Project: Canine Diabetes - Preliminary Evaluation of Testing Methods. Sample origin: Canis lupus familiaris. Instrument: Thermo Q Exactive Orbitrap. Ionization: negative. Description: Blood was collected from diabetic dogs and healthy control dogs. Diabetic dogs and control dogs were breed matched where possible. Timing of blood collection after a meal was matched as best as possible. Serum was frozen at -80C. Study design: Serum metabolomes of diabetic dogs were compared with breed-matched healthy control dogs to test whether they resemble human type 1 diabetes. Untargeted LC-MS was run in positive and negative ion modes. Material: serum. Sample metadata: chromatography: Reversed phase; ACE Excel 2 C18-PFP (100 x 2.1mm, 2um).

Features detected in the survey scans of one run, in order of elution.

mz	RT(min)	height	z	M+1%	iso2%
88.8988	3.30	1.2e5	-	-	-
89.0753	3.30	1.7e5	-	-	-
192.0700	3.32	1.4e5	-	-	-
266.9447	3.34	1.0e5	-	-	-
92.0066	3.34	1.7e5	-	-	-
310.0244	3.35	2.8e5	-	-	-
147.0663	3.35	2.2e5	1	9	-
288.9496	3.35	9.1e4	-	-	-
132.9950	3.35	3.5e5	-	-	-
100.9878	3.35	2.4e5	-	-	-
210.9721	3.35	2.0e5	-	-	-
292.0438	3.35	1.0e5	-	-	-
131.9986	3.35	9.8e4	-	-	-
242.0669	3.36	4.1e5	1	14	-
89.0753	3.36	1.1e5	-	-	-
325.9968	3.36	9.6e4	-	-	-
118.9873	3.36	9.1e4	-	-	-
201.9686	3.36	1.7e5	-	-	-
354.0142	3.36	1.4e5	-	-	-
198.0771	3.36	9.3e4	1	12	-
186.0866	3.36	2.1e5	-	-	-
238.0251	3.36	2.0e5	1	10	32
224.0563	3.36	1.2e5	1	21	-
316.0414	3.36	1.1e5	1	17	-
72.9925	3.37	2.9e5	-	-	-
196.0615	3.37	9.4e4	-	-	-
84.9903	3.38	1.8e5	-	-	-
117.9863	3.38	2.7e5	-	-	-
88.8992	3.41	1.1e5	-	-	-
121.0295	3.42	1.8e5	-	-	-
144.0666	3.43	1.5e5	-	-	-
89.0752	3.43	1.3e5	-	-	-
89.0094	3.45	2.3e5	-	-	-
418.9028	3.45	2.0e5	-	-	-
88.9010	3.47	9.9e4	-	-	-
177.0226	3.53	9.3e4	-	-	-
149.0278	3.53	1.4e5	-	-	-
247.0255	3.53	9.7e4	-	-	-
180.0419	3.56	1.1e5	-	-	-
89.0100	3.58	2.3e5	-	-	-
263.0229	3.58	1.8e5	-	-	-
88.8990	3.59	1.1e5	-	-	-
88.9011	3.60	9.6e4	-	-	-
129.0194	3.61	1.5e5	-	-	-
88.9655	3.62	2.3e5	-	-	-
242.9432	3.64	1.8e5	-	-	-
145.0506	3.67	2.5e5	1	9	-
88.8991	3.68	1.5e5	-	-	-
89.0749	3.68	1.7e5	-	-	-
88.9011	3.70	1.2e5	-	-	-
89.0096	3.70	2.3e5	-	-	-
163.0629	3.72	1.1e5	-	-	-
88.9655	3.72	2.1e5	-	-	-
230.0466	3.73	2.5e5	-	-	-
292.0172	3.73	1.1e5	-	-	-
100.9879	3.76	1.6e5	-	-	-
89.0100	3.78	2.3e5	-	-	-
142.0509	3.79	2.3e5	-	-	-
89.0750	3.80	1.7e5	-	-	-
88.8990	3.80	1.3e5	-	-	-
219.0774	3.80	9.0e4	-	-	-
93.0076	3.81	8.9e4	-	-	-
89.0100	3.85	2.2e5	-	-	-
88.8993	3.85	1.2e5	-	-	-
89.0749	3.86	1.6e5	-	-	-
100.9878	3.87	1.6e5	-	-	-
79.9566	3.90	5.0e5	-	-	-
100.9878	3.90	1.5e5	-	-	-
89.0751	3.90	1.5e5	-	-	-
88.8992	3.90	1.1e5	-	-	-
426.0340	3.93	1.2e5	-	-	-
191.9937	3.94	1.1e5	-	-	-
210.9676	3.95	2.6e5	-	-	-
222.9353	3.95	2.0e5	-	-	-
80.9643	3.95	1.2e5	-	-	-
328.9583	3.95	9.9e4	-	-	-
222.9913	3.95	2.2e5	-	-	-
266.9814	3.95	1.1e5	-	-	-
248.9415	3.95	1.0e5	-	-	-
370.9924	3.96	1.7e5	-	-	-
352.9819	3.96	1.2e5	-	-	-
80.9643	3.96	1.1e5	-	-	-
110.0325	3.96	9.2e4	-	-	-
380.9754	3.96	1.4e5	-	-	-
108.0208	3.97	4.3e5	-	-	-
286.9526	3.97	9.1e4	-	-	-
268.9428	3.98	6.4e5	-	-	-
362.9341	3.98	2.9e5	-	-	-
199.8048	3.98	6.7e5	-	-	-
401.9647	3.98	4.3e5	-	-	-
100.9878	3.98	1.4e5	-	-	-
124.9550	3.98	9.9e4	-	-	-
250.9866	3.99	6.5e5	-	-	-
255.8225	3.99	2.5e5	-	-	-
462.9333	3.99	1.7e5	-	-	-
201.8017	3.99	1.7e5	-	-	-
203.9732	3.99	1.6e5	-	-	-
903.6508	3.99	1.1e5	-	-	-
506.9216	3.99	1.9e5	-	-	-
80.9643	4.00	1.3e5	-	-	-
